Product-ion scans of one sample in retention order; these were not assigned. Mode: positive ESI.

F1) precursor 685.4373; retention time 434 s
m/e Abund
685.438 100

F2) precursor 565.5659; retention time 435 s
m/e Abund
281.285 15
282.269 89
283.271 24
284.277 7
299.295 19
300.296 4
309.315 17
310.301 100
311.304 21
312.310 5
327.327 20
328.332 6
563.298 2
563.370 3
565.560 4

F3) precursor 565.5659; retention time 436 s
m/e Abund
158.944 2
184.869 2
267.253 3
281.282 18
282.268 98
283.272 32
284.284 5
299.295 19
300.297 4
309.316 14
310.301 100
311.303 23
312.311 4
327.328 23
328.332 5
563.375 3

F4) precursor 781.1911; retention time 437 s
m/e Abund
73.017 3
105.045 6
116.119 34
117.124 3
118.100 3
122.073 4
281.038 2
355.060 4
356.060 3
357.058 5
359.024 3
361.025 3
371.103 2
495.258 3
607.384 4
608.399 3
779.524 2
781.191 100

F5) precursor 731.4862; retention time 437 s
m/e Abund
176.975 3
194.986 100
195.991 3
537.485 16
538.487 5
559.467 4
560.474 2
686.439 20
687.442 70
688.448 11
689.444 3
729.572 3
731.484 10

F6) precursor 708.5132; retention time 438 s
m/e Abund
439.198 22
440.203 6
495.263 80
496.265 34
537.487 18
538.490 13
551.327 98
552.329 43
553.328 6
607.393 100
608.396 39
609.398 8
663.454 61
664.457 21
665.454 6
705.206 19
705.367 7
706.209 10

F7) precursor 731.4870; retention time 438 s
m/e Abund
85.075 2
176.971 3
184.872 3
194.986 100
195.991 4
196.985 2
226.936 2
239.222 2
537.484 15
538.490 5
539.489 3
559.466 4
686.442 23
687.442 71
688.451 18
729.535 2
729.574 3
731.490 7

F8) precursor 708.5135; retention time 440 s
m/e Abund
437.191 7
439.202 25
440.206 8
495.264 100
496.267 25
537.484 22
538.494 7
551.330 77
552.329 35
553.341 10
607.391 67
608.393 41
609.390 8
663.452 56
664.457 13
705.384 7
705.499 7
706.394 9

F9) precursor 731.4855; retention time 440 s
m/e Abund
184.870 2
194.986 95
195.991 5
537.485 18
538.489 7
551.325 3
559.458 4
577.477 2
686.442 30
687.443 100
688.447 15
729.544 2
731.483 8

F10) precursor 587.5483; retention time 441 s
m/e Abund
184.870 1
209.065 1
519.260 2
520.252 1
558.016 1
584.291 1
585.468 1
587.547 100

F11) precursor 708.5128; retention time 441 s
m/e Abund
233.101 5
439.196 22
440.186 5
495.263 88
496.269 31
497.266 9
537.485 15
551.326 100
552.333 43
553.333 6
607.391 90
608.394 34
609.395 8
663.454 57
664.458 34
665.457 13
705.383 15
705.518 9

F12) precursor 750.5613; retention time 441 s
m/e Abund
88.085 96
184.870 7
194.986 14
198.957 100
216.973 8
287.181 7
301.204 7
475.242 7
497.224 8
519.258 6
685.442 74
686.441 20
687.442 8
709.380 29
710.381 17
711.381 21
712.387 6
750.551 6

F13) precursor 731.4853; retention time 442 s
m/e Abund
194.986 77
195.986 4
284.805 4
423.182 2
537.483 13
538.488 7
559.474 5
560.470 2
686.440 35
687.444 100
688.449 21
689.455 4
705.462 2
728.473 2
729.437 4
729.566 4
731.478 11

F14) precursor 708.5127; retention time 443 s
m/e Abund
439.200 19
440.204 9
495.264 100
496.266 21
537.486 18
538.498 5
551.327 82
552.332 26
553.327 7
607.392 75
608.393 26
609.402 8
663.455 62
664.452 15
665.464 8
705.371 5
705.504 8
706.384 5

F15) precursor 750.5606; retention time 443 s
m/e Abund
86.072 7
88.085 71
89.088 10
194.986 33
198.957 100
199.961 11
216.970 23
226.936 8
240.954 7
301.200 7
497.218 14
685.435 80
686.439 30
709.381 56
710.386 23
711.374 35
712.387 13
748.528 8

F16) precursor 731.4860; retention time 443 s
m/e Abund
158.944 2
194.986 93
195.990 5
196.987 3
235.119 2
537.410 2
537.489 13
538.489 9
557.494 2
559.465 3
560.470 3
686.439 34
687.444 100
688.449 23
689.441 2
728.489 5
729.600 3
731.489 12

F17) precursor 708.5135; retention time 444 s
m/e Abund
158.945 8
175.015 8
197.065 8
439.199 13
440.201 12
495.263 100
496.265 29
537.484 25
551.326 97
552.331 44
607.390 83
608.396 29
609.399 7
663.455 40
664.461 27
665.465 10
705.373 16
705.463 8

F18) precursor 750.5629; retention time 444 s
m/e Abund
88.085 100
123.017 10
176.977 8
184.872 7
194.984 12
198.958 65
216.972 11
281.135 11
301.200 7
381.177 7
437.198 15
685.437 86
686.441 25
709.378 56
710.384 28
711.382 48
712.381 17
747.495 9

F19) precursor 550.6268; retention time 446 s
m/e Abund
104.967 2
123.018 2
172.961 2
184.870 2
209.060 3
209.932 2
265.125 3
270.229 2
298.334 3
309.122 2
313.168 8
323.132 2
547.357 2
548.393 2
550.628 100

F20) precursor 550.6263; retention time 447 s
m/e Abund
123.019 2
184.870 3
235.113 2
293.123 2
298.335 3
299.336 2
313.170 3
343.228 2
379.200 1
548.319 2
550.627 100

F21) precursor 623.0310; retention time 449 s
m/e Abund
269.925 6
289.931 5
290.917 6
329.948 6
331.945 12
351.952 7
353.949 4
393.963 31
413.971 13
415.966 15
455.984 19
457.978 7
475.991 21
477.986 35
540.004 100
541.003 10
558.014 31
623.030 90

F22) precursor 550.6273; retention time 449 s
m/e Abund
71.952 2
90.951 4
123.018 2
158.943 3
184.872 4
191.050 2
196.977 2
209.064 2
235.116 2
296.321 2
298.341 5
299.339 2
313.170 4
435.188 2
485.361 2
548.444 2
548.474 2
550.626 100

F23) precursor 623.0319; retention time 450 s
m/e Abund
269.922 6
287.936 8
289.932 7
290.921 6
331.947 15
351.951 10
373.957 9
393.964 28
413.968 16
415.966 17
455.983 16
457.981 11
475.989 30
477.986 41
540.004 100
541.009 11
558.016 43
623.032 97

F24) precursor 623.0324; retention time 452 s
m/e Abund
287.938 6
289.932 8
331.945 12
349.957 6
351.951 13
373.956 6
393.965 25
395.960 6
413.972 13
415.967 11
455.982 17
457.980 7
475.993 17
477.986 38
540.004 100
541.008 8
558.015 33
623.031 77

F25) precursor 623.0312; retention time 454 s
m/e Abund
125.969 5
269.926 6
289.933 5
291.927 5
331.944 14
351.951 12
393.963 25
395.961 5
413.972 17
415.964 14
455.984 16
457.974 6
475.991 21
477.984 36
540.004 100
541.007 10
558.014 35
623.032 84

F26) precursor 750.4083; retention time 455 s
m/e Abund
88.084 5
158.944 3
175.016 2
194.986 4
198.959 25
226.938 4
240.950 3
251.112 2
685.432 7
686.442 4
695.364 3
709.383 100
710.387 45
711.381 48
712.383 21
747.516 5
748.498 3
750.407 2

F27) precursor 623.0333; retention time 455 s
m/e Abund
289.932 10
331.946 11
333.941 6
351.953 10
373.957 7
391.969 7
393.965 26
395.960 9
413.973 13
415.968 13
455.981 19
457.977 8
475.991 28
477.987 44
540.005 100
541.003 8
558.013 33
623.031 77

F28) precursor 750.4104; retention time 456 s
m/e Abund
88.086 7
90.950 3
194.984 5
198.956 26
226.935 5
240.954 2
343.220 3
685.437 6
693.354 4
695.357 3
709.383 100
710.386 48
711.381 65
712.386 18
713.381 5
747.502 2
748.500 4
748.552 3

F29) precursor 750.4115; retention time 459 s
m/e Abund
88.086 6
198.957 12
226.932 2
240.953 2
685.439 5
686.444 3
695.356 4
709.382 100
710.387 47
711.380 53
712.384 16
713.385 3
747.507 3
750.407 2

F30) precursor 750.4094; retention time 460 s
m/e Abund
88.086 8
158.944 4
194.986 3
198.958 15
226.939 2
242.948 2
475.240 2
685.433 3
693.357 3
709.380 100
710.385 47
711.386 52
712.380 22
713.389 4
747.553 2

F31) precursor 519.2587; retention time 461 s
m/e Abund
158.943 2
184.870 8
516.443 2
517.305 3
517.371 12
517.464 4
519.258 100

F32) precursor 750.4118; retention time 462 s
m/e Abund
88.085 8
194.987 2
198.958 24
216.968 3
226.937 5
497.221 2
653.310 2
685.442 6
693.357 3
709.382 100
710.385 54
711.383 63
712.388 22
713.386 2
747.527 3
750.416 2

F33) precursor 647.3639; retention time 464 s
m/e Abund
132.966 1
158.946 2
172.962 1
175.017 1
200.935 1
226.940 1
291.105 1
347.170 2
348.171 1
441.287 2
591.427 1
645.341 1
645.464 2
645.517 2
645.617 1
647.365 100

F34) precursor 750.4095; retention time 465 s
m/e Abund
88.085 5
158.943 3
172.963 2
194.983 3
198.957 12
685.434 5
693.352 3
709.381 100
710.386 49
711.381 64
712.383 24
713.395 4

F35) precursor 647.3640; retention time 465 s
m/e Abund
90.951 2
104.967 1
147.092 1
158.943 2
184.873 1
189.148 1
200.935 2
240.950 1
252.861 1
291.101 1
347.167 4
348.174 1
441.287 3
644.527 1
645.339 1
645.387 1
645.499 2
647.364 100

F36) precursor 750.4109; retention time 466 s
m/e Abund
88.085 5
198.958 8
200.936 2
216.969 2
685.430 2
693.360 2
695.342 2
709.381 100
710.386 44
711.381 53
712.387 22
713.387 2

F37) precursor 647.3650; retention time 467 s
m/e Abund
147.098 2
158.943 1
172.960 1
181.066 1
189.144 1
226.937 2
291.104 2
347.169 3
385.218 1
403.234 1
441.288 3
442.292 2
591.387 1
608.417 3
644.531 1
645.501 1
645.553 2
647.364 100

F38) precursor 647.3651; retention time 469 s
m/e Abund
90.952 8
104.970 5
158.942 5
172.960 7
226.935 11
240.959 5
291.105 11
293.118 5
347.170 18
385.227 7
441.286 13
442.293 9
587.460 5
608.419 26
609.417 11
645.509 11
645.550 10
647.365 100

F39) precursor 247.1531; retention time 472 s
m/e Abund
107.035 11
124.064 100
125.069 5
148.066 26
165.094 11

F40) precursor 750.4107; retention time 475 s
m/e Abund
88.086 4
198.957 8
685.436 3
693.356 3
709.382 100
710.387 47
711.383 52
712.385 18
713.389 3

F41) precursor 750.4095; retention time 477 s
m/e Abund
88.086 5
198.958 4
685.440 3
693.346 3
709.382 100
710.386 55
711.381 53
712.385 22
713.384 4

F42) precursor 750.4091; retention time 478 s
m/e Abund
88.085 4
198.957 5
226.938 3
685.435 5
693.357 2
695.351 2
709.381 100
710.385 48
711.381 50
712.384 19
713.389 5
750.412 2

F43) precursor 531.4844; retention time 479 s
m/e Abund
90.951 5
158.944 7
181.067 3
184.876 2
209.061 3
226.932 3
256.249 2
441.258 2
529.396 4
529.461 3
531.483 100

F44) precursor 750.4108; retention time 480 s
m/e Abund
88.086 4
198.957 5
685.438 2
693.348 4
709.382 100
710.386 49
711.382 54
712.385 20
713.388 4

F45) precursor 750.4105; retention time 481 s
m/e Abund
88.085 4
198.957 5
685.439 3
693.351 3
695.350 3
709.382 100
710.386 48
711.383 61
712.385 24
713.389 4
750.415 2

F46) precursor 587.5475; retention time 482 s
m/e Abund
90.949 2
132.964 4
158.946 3
200.934 2
209.931 2
226.935 3
385.264 2
519.258 35
520.261 15
521.268 3
585.374 3
585.453 18
585.529 5
587.549 100

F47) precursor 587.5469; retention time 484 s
m/e Abund
90.951 5
132.963 3
176.998 3
200.934 3
315.182 3
437.188 3
519.258 33
520.263 11
585.285 3
585.450 18
585.539 4
587.548 100

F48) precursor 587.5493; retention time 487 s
m/e Abund
64.948 2
90.950 5
104.969 3
132.964 3
158.944 6
226.937 5
235.114 3
240.954 2
267.102 2
497.274 3
519.258 38
520.261 11
521.264 4
529.426 3
584.478 2
584.527 2
585.448 31
587.545 100

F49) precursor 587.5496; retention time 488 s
m/e Abund
90.949 7
123.019 4
132.963 3
158.945 6
172.961 3
191.014 4
226.934 4
437.187 3
497.278 3
519.260 43
520.263 16
521.265 3
530.397 4
585.174 4
585.298 3
585.449 42
585.507 7
587.549 100

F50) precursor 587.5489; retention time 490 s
m/e Abund
90.950 4
116.122 2
158.945 2
200.936 3
226.937 2
343.215 2
486.362 2
519.260 39
520.263 12
529.383 5
585.296 3
585.450 50
585.531 4
587.548 100

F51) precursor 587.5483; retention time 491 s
m/e Abund
90.950 7
123.018 5
134.979 4
158.945 3
181.067 3
200.932 4
240.954 3
497.274 8
519.255 53
520.265 13
521.263 3
528.440 3
529.381 5
585.305 3
585.373 6
585.446 78
587.546 100

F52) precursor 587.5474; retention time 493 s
m/e Abund
158.945 4
172.958 3
226.937 2
240.949 2
315.184 4
497.267 3
519.257 38
520.260 11
521.266 3
529.377 4
585.316 3
585.447 28
585.525 7
587.547 100

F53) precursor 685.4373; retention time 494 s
m/e Abund
685.437 100

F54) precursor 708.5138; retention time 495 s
m/e Abund
158.941 6
200.935 9
226.938 8
267.110 6
439.198 16
495.264 80
496.269 22
551.326 100
552.330 41
607.391 88
608.390 38
609.409 7
663.451 55
664.457 19
705.386 7
705.466 7
705.517 7
706.390 7

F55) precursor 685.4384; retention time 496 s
m/e Abund
685.438 100

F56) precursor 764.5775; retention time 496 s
m/e Abund
101.046 21
102.103 100
103.105 10
198.956 7
226.935 5
685.425 2

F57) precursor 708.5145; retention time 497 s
m/e Abund
123.018 5
158.946 6
226.935 5
240.947 4
439.200 21
440.201 8
495.262 90
496.269 30
497.267 7
551.329 100
552.330 41
553.336 8
607.391 73
608.393 35
609.398 7
663.453 51
664.461 27
705.385 9

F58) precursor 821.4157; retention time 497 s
m/e Abund
226.937 3
240.956 3
685.438 100
686.440 46
687.442 14
688.445 2
753.464 3

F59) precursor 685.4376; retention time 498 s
m/e Abund
685.437 100

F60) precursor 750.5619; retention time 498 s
m/e Abund
88.085 100
89.089 7
90.951 2
158.946 2
198.957 8
226.936 4
240.953 3
685.438 69
686.439 24
687.444 4
709.376 3

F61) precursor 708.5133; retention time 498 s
m/e Abund
158.943 4
226.935 5
383.127 4
439.197 22
440.203 7
495.264 100
496.266 33
497.267 8
551.327 91
552.330 39
553.329 5
607.391 84
608.396 34
609.395 11
663.452 50
664.458 29
665.456 6
705.382 6

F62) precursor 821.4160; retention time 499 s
m/e Abund
685.438 100
686.440 52
687.443 13

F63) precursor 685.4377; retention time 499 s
m/e Abund
685.437 100

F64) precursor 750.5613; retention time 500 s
m/e Abund
88.085 100
89.089 7
198.959 8
226.936 4
685.437 94
686.442 27
687.440 10
709.385 3

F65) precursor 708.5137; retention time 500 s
m/e Abund
158.944 2
226.936 5
439.197 17
440.205 8
495.262 100
496.266 34
497.272 7
551.327 98
552.332 38
553.332 8
607.390 75
608.393 41
609.398 7
663.456 54
664.458 28
665.458 5
705.380 3
706.371 2

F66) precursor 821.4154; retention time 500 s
m/e Abund
226.937 2
685.438 100
686.441 52
687.443 14

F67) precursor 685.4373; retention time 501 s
m/e Abund
685.438 100

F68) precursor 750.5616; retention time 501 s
m/e Abund
88.085 92
89.089 7
198.959 7
226.940 2
240.953 2
685.437 100
686.439 26
687.444 8

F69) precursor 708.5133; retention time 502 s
m/e Abund
158.944 4
226.938 3
383.130 5
439.198 18
440.203 4
495.263 98
496.265 31
497.267 5
551.328 97
552.330 38
553.333 8
607.391 100
608.395 30
609.397 11
663.456 51
664.455 30
665.459 10
705.378 5

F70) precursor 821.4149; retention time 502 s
m/e Abund
685.437 100
686.440 47
687.441 12

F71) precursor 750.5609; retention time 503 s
m/e Abund
88.085 100
89.089 9
198.958 4
226.938 2
685.438 90
686.441 28
687.448 6

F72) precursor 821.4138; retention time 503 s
m/e Abund
685.436 100
686.440 55
687.443 10
688.446 2

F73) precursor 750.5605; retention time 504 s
m/e Abund
88.085 100
89.089 8
198.958 2
226.936 3
685.436 100
686.440 31
687.442 6

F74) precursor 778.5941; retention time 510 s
m/e Abund
105.046 4
116.120 100
117.123 11
118.099 11
226.936 3
551.325 3

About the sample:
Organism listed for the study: Skin microbe isolates
MS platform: impact HD
Run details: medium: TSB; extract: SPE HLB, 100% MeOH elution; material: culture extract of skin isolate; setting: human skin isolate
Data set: Human Skin Microbiome Isolates
MassIVE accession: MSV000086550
